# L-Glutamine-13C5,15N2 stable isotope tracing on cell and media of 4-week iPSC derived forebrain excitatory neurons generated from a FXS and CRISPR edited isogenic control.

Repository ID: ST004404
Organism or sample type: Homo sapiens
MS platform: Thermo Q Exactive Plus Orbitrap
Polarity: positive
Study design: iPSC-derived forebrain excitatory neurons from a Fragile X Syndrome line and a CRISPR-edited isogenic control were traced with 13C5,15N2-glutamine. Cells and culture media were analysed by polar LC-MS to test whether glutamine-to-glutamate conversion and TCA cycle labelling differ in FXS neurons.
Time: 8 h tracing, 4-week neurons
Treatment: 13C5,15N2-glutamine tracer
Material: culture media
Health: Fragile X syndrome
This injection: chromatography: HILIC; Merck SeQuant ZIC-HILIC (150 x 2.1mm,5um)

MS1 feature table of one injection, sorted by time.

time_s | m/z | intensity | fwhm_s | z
507 | 548.171 | 2.3e5 | 7 | -
507 | 233.059 | 2.2e5 | 9 | -
507 | 158.081 | 2.1e5 | 20 | -
507 | 122.081 | 1.9e5 | 11 | -
507 | 430.229 | 1.9e5 | 7 | -
507 | 315.104 | 1.9e5 | 13 | -
507 | 79.042 | 1.8e5 | 18 | -
507 | 150.056 | 1.1e5 | 14 | -
507 | 82.057 | 1.1e5 | 10 | -
509 | 88.040 | 7.9e5 | 6 | -
509 | 491.157 | 3.2e5 | 9 | -
509 | 158.165 | 2.9e5 | 38 | -
509 | 329.149 | 2.7e5 | 7 | -
509 | 220.019 | 2.2e5 | 7 | -
509 | 101.060 | 2.1e5 | 9 | -
509 | 518.155 | 1.5e5 | 6 | -
509 | 166.098 | 1.5e5 | 16 | -
509 | 535.121 | 1.3e5 | 9 | -
509 | 167.082 | 1.3e5 | 14 | -
509 | 81.053 | 9.8e4 | 10 | -
510 | 107.066 | 6.7e5 | 13 | -
510 | 266.123 | 5.6e5 | 9 | -
510 | 257.041 | 4.2e5 | 6 | -
510 | 105.059 | 4.0e5 | 10 | -
510 | 172.080 | 3.4e5 | 13 | -
510 | 284.033 | 3.1e5 | 27 | -
512 | 301.127 | 7.4e5 | 10 | -
512 | 184.156 | 7.0e5 | 20 | -
512 | 238.045 | 6.5e5 | 14 | -
512 | 172.074 | 4.7e5 | 11 | -
512 | 173.077 | 2.7e5 | 7 | -
512 | 155.082 | 2.6e5 | 13 | -
512 | 340.028 | 2.5e5 | 7 | -
512 | 198.037 | 2.3e5 | 8 | -
512 | 306.129 | 2.0e5 | 7 | -
512 | 174.128 | 1.8e5 | 27 | -
512 | 117.066 | 1.8e5 | 7 | -
513 | 166.026 | 1.0e6 | 20 | -
513 | 399.129 | 8.7e5 | 13 | -
513 | 405.182 | 6.7e5 | 23 | -
513 | 184.106 | 3.8e5 | 24 | -
513 | 104.056 | 3.3e5 | 10 | -
513 | 403.085 | 2.4e5 | 8 | -
514 | 103.059 | 9.4e5 | 13 | -
514 | 103.052 | 8.2e5 | 14 | -
514 | 421.111 | 6.8e5 | 10 | -
514 | 198.053 | 6.6e5 | 11 | -
514 | 176.093 | 5.9e5 | 14 | -
514 | 174.087 | 4.6e5 | 11 | -
516 | 183.991 | 9.0e5 | 11 | -
516 | 405.095 | 4.1e5 | 10 | -
516 | 151.097 | 2.3e5 | 14 | -
516 | 143.154 | 2.0e5 | 24 | -
517 | 158.045 | 9.8e5 | 10 | -
517 | 140.011 | 9.6e5 | 20 | -
517 | 381.103 | 9.2e5 | 14 | -
517 | 71.073 | 3.4e5 | 8 | -
517 | 91.784 | 2.3e5 | 16 | -
519 | 378.124 | 6.0e5 | 14 | -
519 | 572.187 | 4.8e5 | 13 | -
519 | 207.059 | 4.2e5 | 23 | -
520 | 135.042 | 5.6e5 | 14 | -
520 | 449.088 | 2.7e5 | 10 | -
520 | 264.054 | 2.5e5 | 20 | -
522 | 138.058 | 4.4e5 | 17 | -
522 | 264.047 | 3.5e5 | 27 | -
523 | 98.060 | 5.3e5 | 17 | -
523 | 120.102 | 2.3e5 | 21 | -
524 | 582.210 | 5.9e5 | 14 | -
524 | 88.113 | 4.7e5 | 24 | -
524 | 159.077 | 3.4e5 | 17 | -
524 | 578.226 | 2.6e5 | 11 | -
524 | 265.079 | 1.9e5 | 10 | -
526 | 250.093 | 3.1e5 | 26 | -
527 | 561.135 | 1.8e5 | 7 | -
527 | 402.014 | 1.1e5 | 7 | -
529 | 378.069 | 7.6e5 | 9 | -
529 | 246.080 | 1.4e5 | 10 | -
529 | 128.107 | 9.5e4 | 13 | -
530 | 173.021 | 3.9e5 | 11 | -
530 | 336.140 | 3.4e5 | 11 | -
530 | 400.051 | 2.1e5 | 10 | -
530 | 389.276 | 1.9e5 | 16 | -
530 | 246.156 | 1.7e5 | 10 | -
530 | 198.124 | 1.2e5 | 27 | -
530 | 165.068 | 9.7e4 | 30 | -
530 | 213.123 | 9.1e4 | 115 | -
531 | 358.122 | 1.6e5 | 10 | -
531 | 396.165 | 1.6e5 | 11 | -
531 | 216.985 | 1.4e5 | 9 | -
531 | 101.108 | 1.1e5 | 43 | -
531 | 324.217 | 5.5e4 | 6 | -
533 | 87.092 | 7.5e5 | 84 | -
533 | 450.018 | 1.8e5 | 10 | -
533 | 137.107 | 9.0e4 | 81 | -
533 | 237.196 | 7.8e4 | 260 | -
534 | 228.037 | 1.3e5 | 13 | -
534 | 310.113 | 1.2e5 | 11 | -
534 | 345.140 | 1.1e5 | 12 | -
534 | 271.104 | 9.7e4 | 7 | -
